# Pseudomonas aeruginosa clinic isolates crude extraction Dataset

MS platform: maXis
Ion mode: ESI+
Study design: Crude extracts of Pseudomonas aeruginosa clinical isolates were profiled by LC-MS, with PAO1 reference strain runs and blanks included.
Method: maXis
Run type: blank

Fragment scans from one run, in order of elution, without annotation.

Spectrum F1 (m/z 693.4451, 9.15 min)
#MZ | RelativeIntensity [%]
212.151 | 12.89
268.154 | 10.35
288.925 | 10.89
322.182 | 12.16
356.901 | 11.07
373.273 | 10.71
453.248 | 12.71
551.493 | 13.98
591.362 | 10.53
693.441 | 100.00

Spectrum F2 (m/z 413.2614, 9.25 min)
#MZ | RelativeIntensity [%]
141.818 | 7.78
171.002 | 28.30
189.012 | 84.33
190.013 | 11.36
207.025 | 7.36
301.137 | 100.00
302.141 | 20.19
303.141 | 13.56
394.286 | 9.05
413.258 | 39.97

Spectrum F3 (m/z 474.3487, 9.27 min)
#MZ | RelativeIntensity [%]
153.053 | 22.30
180.901 | 13.27
232.090 | 16.54
249.059 | 17.31
317.097 | 14.23
362.224 | 47.68
365.190 | 18.08
369.272 | 13.27
431.310 | 14.04
474.346 | 100.00

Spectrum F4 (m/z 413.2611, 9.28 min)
#MZ | RelativeIntensity [%]
130.999 | 10.75
165.984 | 12.09
171.000 | 26.29
179.137 | 10.75
189.013 | 99.22
190.014 | 13.62
301.136 | 100.00
302.136 | 24.38
322.854 | 16.50
413.257 | 77.54

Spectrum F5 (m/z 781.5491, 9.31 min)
#MZ | RelativeIntensity [%]
301.135 | 5.50
391.276 | 78.52
392.280 | 20.76
393.281 | 3.78
413.259 | 100.00
414.265 | 23.14
415.268 | 4.07
423.033 | 2.91
424.029 | 2.53
431.263 | 2.48

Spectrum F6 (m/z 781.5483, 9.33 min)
#MZ | RelativeIntensity [%]
216.926 | 11.13
391.275 | 79.83
392.278 | 31.71
393.282 | 11.96
413.262 | 100.00
414.263 | 23.08
422.037 | 12.24
423.031 | 11.13
464.087 | 17.10
534.840 | 14.60

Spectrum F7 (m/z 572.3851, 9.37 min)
#MZ | RelativeIntensity [%]
202.118 | 4.75
248.124 | 22.89
249.125 | 6.02
266.134 | 26.64
401.242 | 7.14
460.259 | 21.20
461.263 | 8.72
512.363 | 12.88
513.369 | 8.66
572.384 | 100.00

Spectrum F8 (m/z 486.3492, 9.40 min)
#MZ | RelativeIntensity [%]
158.959 | 7.46
263.107 | 7.68
334.847 | 4.20
335.845 | 4.13
341.224 | 4.42
374.225 | 78.12
375.230 | 13.61
405.927 | 4.78
471.722 | 4.71
486.349 | 100.00

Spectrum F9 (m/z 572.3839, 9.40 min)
#MZ | RelativeIntensity [%]
202.124 | 11.84
248.124 | 19.08
266.134 | 30.64
392.845 | 11.56
400.234 | 15.73
460.254 | 38.01
460.807 | 14.90
512.366 | 17.13
513.366 | 16.99
572.382 | 100.00

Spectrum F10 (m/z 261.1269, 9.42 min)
#MZ | RelativeIntensity [%]
147.066 | 21.06
162.053 | 14.87
168.866 | 13.96
175.060 | 100.00
176.064 | 21.74
180.081 | 15.10
185.042 | 12.82
198.089 | 15.33
235.838 | 14.65
247.119 | 13.73

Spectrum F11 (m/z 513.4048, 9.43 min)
#MZ | RelativeIntensity [%]
216.893 | 3.23
222.898 | 3.34
234.116 | 3.28
302.136 | 3.39
312.763 | 3.28
409.348 | 3.59
491.327 | 3.28
509.853 | 3.28
511.362 | 3.34
513.404 | 100.00

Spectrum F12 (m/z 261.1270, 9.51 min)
#MZ | RelativeIntensity [%]
105.054 | 21.72
131.832 | 24.92
144.082 | 19.48
175.058 | 100.00
189.069 | 18.53
220.107 | 23.64
226.126 | 17.88
247.971 | 22.36
259.121 | 22.68
261.126 | 17.88

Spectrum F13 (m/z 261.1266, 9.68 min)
#MZ | RelativeIntensity [%]
103.859 | 10.26
147.062 | 8.38
175.060 | 100.00
176.060 | 8.53
186.054 | 9.54
188.070 | 15.32
194.877 | 8.53
235.161 | 8.81
247.138 | 10.69
248.128 | 9.83

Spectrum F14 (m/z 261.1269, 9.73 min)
#MZ | RelativeIntensity [%]
101.970 | 13.77
130.057 | 19.32
147.070 | 18.36
154.025 | 13.77
175.060 | 100.00
176.060 | 18.36
186.060 | 14.25
189.074 | 16.19
248.126 | 13.53
261.125 | 25.12

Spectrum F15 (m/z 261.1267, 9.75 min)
#MZ | RelativeIntensity [%]
72.928 | 24.06
136.007 | 18.35
147.064 | 18.35
175.059 | 100.00
176.069 | 41.47
187.055 | 18.99
189.796 | 18.67
247.103 | 18.04
248.134 | 60.76
259.128 | 19.31

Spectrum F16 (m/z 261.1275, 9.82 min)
#MZ | RelativeIntensity [%]
62.078 | 14.76
93.951 | 15.02
146.891 | 14.76
159.077 | 16.57
175.060 | 100.00
176.061 | 27.98
188.069 | 15.81
189.067 | 15.02
191.091 | 14.51
232.108 | 15.29

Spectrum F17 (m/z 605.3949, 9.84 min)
#MZ | RelativeIntensity [%]
207.064 | 5.25
225.072 | 29.57
281.136 | 12.60
433.247 | 8.23
493.266 | 7.90
545.372 | 13.04
546.384 | 8.45
602.429 | 29.44
603.433 | 14.42
605.395 | 100.00

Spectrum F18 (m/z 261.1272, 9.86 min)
#MZ | RelativeIntensity [%]
130.068 | 17.96
146.058 | 16.21
154.203 | 17.70
173.072 | 16.71
175.061 | 100.00
176.063 | 35.67
188.064 | 19.45
190.080 | 22.69
248.126 | 16.71
261.127 | 50.88

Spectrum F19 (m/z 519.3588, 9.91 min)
#MZ | RelativeIntensity [%]
120.999 | 1.49
279.077 | 1.65
295.113 | 4.90
296.120 | 1.49
298.868 | 1.67
407.231 | 26.61
408.236 | 7.73
434.476 | 1.60
517.384 | 3.02
519.359 | 100.00

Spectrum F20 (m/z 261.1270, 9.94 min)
#MZ | RelativeIntensity [%]
146.061 | 44.33
147.059 | 30.54
175.059 | 89.67
176.059 | 53.23
176.089 | 34.01
188.069 | 40.41
189.072 | 38.92
235.283 | 28.57
249.134 | 30.06
261.128 | 100.00

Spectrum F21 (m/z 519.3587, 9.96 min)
#MZ | RelativeIntensity [%]
158.955 | 6.92
162.023 | 7.96
289.327 | 7.84
299.893 | 7.04
349.872 | 9.23
407.236 | 26.64
463.300 | 10.50
479.378 | 7.73
517.382 | 7.84
519.360 | 100.00

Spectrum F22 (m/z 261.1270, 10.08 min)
#MZ | RelativeIntensity [%]
110.995 | 12.71
131.147 | 15.16
146.060 | 17.21
147.062 | 28.69
160.074 | 14.55
175.059 | 100.00
176.062 | 21.52
187.057 | 12.92
233.105 | 13.73
261.128 | 31.96

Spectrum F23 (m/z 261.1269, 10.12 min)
#MZ | RelativeIntensity [%]
78.085 | 15.32
147.065 | 23.38
155.180 | 15.84
175.059 | 100.00
176.062 | 21.04
188.069 | 27.27
219.081 | 14.81
248.130 | 27.27
249.145 | 14.28
261.128 | 29.61

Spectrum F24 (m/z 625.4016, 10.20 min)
#MZ | RelativeIntensity [%]
158.961 | 14.42
171.828 | 8.68
198.843 | 9.34
218.915 | 16.42
264.791 | 8.54
313.181 | 12.02
335.214 | 100.00
336.221 | 33.25
385.196 | 35.38
386.199 | 10.14

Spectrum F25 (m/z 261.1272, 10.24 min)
#MZ | RelativeIntensity [%]
148.070 | 15.34
162.052 | 15.60
175.059 | 100.00
188.065 | 25.24
189.074 | 24.51
200.112 | 14.36
230.294 | 14.85
247.097 | 13.86
248.130 | 15.10
261.128 | 30.69

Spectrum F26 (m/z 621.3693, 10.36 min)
#MZ | RelativeIntensity [%]
226.951 | 2.92
263.195 | 8.70
265.951 | 3.54
313.176 | 100.00
314.179 | 25.61
315.176 | 7.98
553.382 | 83.30
554.387 | 27.20
555.374 | 4.57
619.359 | 3.54

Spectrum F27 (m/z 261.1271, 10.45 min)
#MZ | RelativeIntensity [%]
140.993 | 16.30
146.054 | 15.75
175.060 | 100.00
176.070 | 17.13
177.143 | 15.20
188.069 | 37.84
208.111 | 19.06
248.125 | 31.23
249.121 | 16.58
261.131 | 37.84

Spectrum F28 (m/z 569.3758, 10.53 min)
#MZ | RelativeIntensity [%]
158.962 | 23.63
226.948 | 46.92
227.949 | 12.76
313.175 | 4.57
327.189 | 10.77
328.200 | 5.11
401.188 | 4.47
500.038 | 4.25
567.398 | 4.52
569.375 | 100.00

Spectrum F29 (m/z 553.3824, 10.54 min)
#MZ | RelativeIntensity [%]
158.969 | 2.36
263.191 | 10.49
264.202 | 2.61
279.183 | 2.15
312.170 | 5.80
313.176 | 100.00
314.177 | 16.11
315.176 | 5.14
551.347 | 2.44
553.380 | 27.10

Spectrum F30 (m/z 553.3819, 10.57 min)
#MZ | RelativeIntensity [%]
84.899 | 3.41
158.959 | 3.62
226.947 | 3.87
263.198 | 3.99
264.194 | 6.09
313.176 | 100.00
314.180 | 25.12
315.174 | 6.95
551.349 | 3.54
553.382 | 25.85

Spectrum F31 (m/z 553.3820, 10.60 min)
#MZ | RelativeIntensity [%]
183.010 | 3.60
205.044 | 3.70
263.196 | 6.09
271.176 | 3.25
313.175 | 100.00
314.180 | 30.59
315.174 | 10.10
516.332 | 3.50
551.341 | 4.06
553.383 | 19.23

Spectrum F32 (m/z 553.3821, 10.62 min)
#MZ | RelativeIntensity [%]
147.988 | 4.52
172.084 | 3.88
217.105 | 4.23
263.195 | 6.87
313.176 | 100.00
314.177 | 22.44
315.173 | 10.92
551.347 | 7.17
551.696 | 3.88
553.384 | 31.25

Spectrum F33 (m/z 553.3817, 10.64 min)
#MZ | RelativeIntensity [%]
263.192 | 18.64
285.319 | 3.63
300.955 | 3.99
313.175 | 100.00
314.179 | 17.53
315.172 | 13.31
316.181 | 6.04
484.296 | 3.63
484.377 | 3.87
553.380 | 19.69

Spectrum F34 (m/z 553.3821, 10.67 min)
#MZ | RelativeIntensity [%]
52.898 | 5.73
129.986 | 5.57
260.211 | 6.19
304.160 | 5.50
313.175 | 100.00
314.179 | 26.78
315.168 | 7.43
373.216 | 5.80
551.344 | 5.96
553.382 | 28.88

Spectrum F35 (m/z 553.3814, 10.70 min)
#MZ | RelativeIntensity [%]
204.230 | 6.38
226.951 | 8.26
282.948 | 7.57
312.165 | 7.06
313.176 | 100.00
314.177 | 14.64
315.173 | 16.60
456.889 | 5.96
551.330 | 9.45
553.378 | 24.51

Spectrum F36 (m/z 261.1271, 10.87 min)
#MZ | RelativeIntensity [%]
135.104 | 19.89
146.068 | 20.76
175.058 | 100.00
177.070 | 18.71
188.068 | 29.83
189.080 | 33.03
229.850 | 19.59
237.871 | 17.54
248.126 | 25.73
261.127 | 31.01

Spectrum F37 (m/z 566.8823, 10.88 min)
#MZ | RelativeIntensity [%]
153.051 | 5.76
153.110 | 4.68
158.961 | 52.10
172.021 | 4.32
226.948 | 100.00
227.954 | 17.00
294.940 | 7.35
315.901 | 5.69
457.310 | 4.61
527.354 | 5.04

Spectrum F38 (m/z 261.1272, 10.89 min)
#MZ | RelativeIntensity [%]
130.004 | 27.38
135.136 | 35.70
136.095 | 26.14
149.976 | 23.66
175.058 | 100.00
182.784 | 24.90
187.812 | 31.96
188.071 | 25.73
221.073 | 27.38
233.116 | 23.24

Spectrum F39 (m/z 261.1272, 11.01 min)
#MZ | RelativeIntensity [%]
146.056 | 34.27
147.065 | 38.06
161.055 | 15.36
175.060 | 100.00
176.064 | 44.91
187.052 | 15.13
188.069 | 36.41
244.099 | 16.31
248.131 | 18.68
261.128 | 32.86

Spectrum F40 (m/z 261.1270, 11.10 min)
#MZ | RelativeIntensity [%]
124.896 | 16.03
147.070 | 36.40
175.061 | 100.00
176.030 | 16.03
176.064 | 46.73
234.097 | 16.31
246.117 | 15.49
248.131 | 27.17
249.132 | 21.47
261.128 | 38.60

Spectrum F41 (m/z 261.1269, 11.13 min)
#MZ | RelativeIntensity [%]
146.063 | 26.83
147.064 | 32.82
156.095 | 18.93
158.052 | 18.31
172.076 | 23.03
175.058 | 100.00
246.110 | 22.09
248.130 | 41.97
253.178 | 22.41
261.127 | 43.87

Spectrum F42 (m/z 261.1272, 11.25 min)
#MZ | RelativeIntensity [%]
119.062 | 18.85
121.084 | 16.75
134.822 | 16.75
147.067 | 26.71
174.120 | 17.27
175.058 | 100.00
176.060 | 30.64
245.120 | 17.02
247.119 | 22.78
261.131 | 50.54

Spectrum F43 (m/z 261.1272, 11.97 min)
#MZ | RelativeIntensity [%]
147.064 | 22.12
174.054 | 22.91
175.059 | 100.00
176.064 | 42.29
176.136 | 20.55
219.099 | 25.29
234.114 | 43.46
247.125 | 25.68
248.133 | 39.52
261.130 | 56.51

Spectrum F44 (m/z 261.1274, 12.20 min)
#MZ | RelativeIntensity [%]
119.066 | 14.00
147.064 | 16.47
175.059 | 100.00
176.070 | 29.25
188.067 | 14.25
228.111 | 13.02
244.102 | 13.02
247.124 | 15.23
248.127 | 27.03
261.129 | 31.20

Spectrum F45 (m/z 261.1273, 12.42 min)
#MZ | RelativeIntensity [%]
49.022 | 17.20
130.061 | 17.49
146.058 | 17.49
147.065 | 18.08
148.824 | 17.79
149.113 | 18.66
170.094 | 19.53
175.061 | 100.00
176.064 | 20.41
241.035 | 18.37

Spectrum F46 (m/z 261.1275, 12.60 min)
#MZ | RelativeIntensity [%]
175.059 | 100.00
176.075 | 23.39
188.072 | 27.17
207.097 | 24.15
211.126 | 23.39
239.241 | 23.77
245.118 | 32.83
248.118 | 25.27
259.138 | 31.70
261.127 | 40.74

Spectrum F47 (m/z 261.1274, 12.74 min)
#MZ | RelativeIntensity [%]
67.892 | 16.63
110.859 | 14.64
129.051 | 14.39
172.071 | 15.14
175.059 | 100.00
176.062 | 25.81
182.080 | 14.89
233.099 | 17.61
249.139 | 17.87
261.125 | 35.74

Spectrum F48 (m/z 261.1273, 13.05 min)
#MZ | RelativeIntensity [%]
163.052 | 17.37
175.060 | 100.00
176.064 | 22.01
188.068 | 45.95
189.077 | 24.33
231.100 | 46.73
245.026 | 19.69
245.119 | 18.15
248.135 | 18.15
261.125 | 24.33

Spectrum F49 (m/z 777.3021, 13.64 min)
#MZ | RelativeIntensity [%]
405.003 | 21.29
406.007 | 9.48
408.005 | 8.16
421.032 | 100.00
422.036 | 31.47
423.029 | 19.42
439.046 | 11.42
463.082 | 22.84
464.086 | 29.52
515.071 | 11.19

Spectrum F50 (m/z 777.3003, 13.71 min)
#MZ | RelativeIntensity [%]
345.004 | 7.97
405.002 | 13.39
421.033 | 100.00
422.035 | 20.63
423.033 | 21.12
439.044 | 12.57
457.046 | 8.22
463.081 | 39.77
464.082 | 24.32
515.074 | 18.57

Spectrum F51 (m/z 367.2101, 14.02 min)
#MZ | RelativeIntensity [%]
171.138 | 23.77
193.940 | 37.40
315.852 | 26.10
321.204 | 100.00
322.205 | 31.01
339.216 | 93.31
340.220 | 22.90
343.211 | 31.01
357.226 | 24.63
358.227 | 30.71
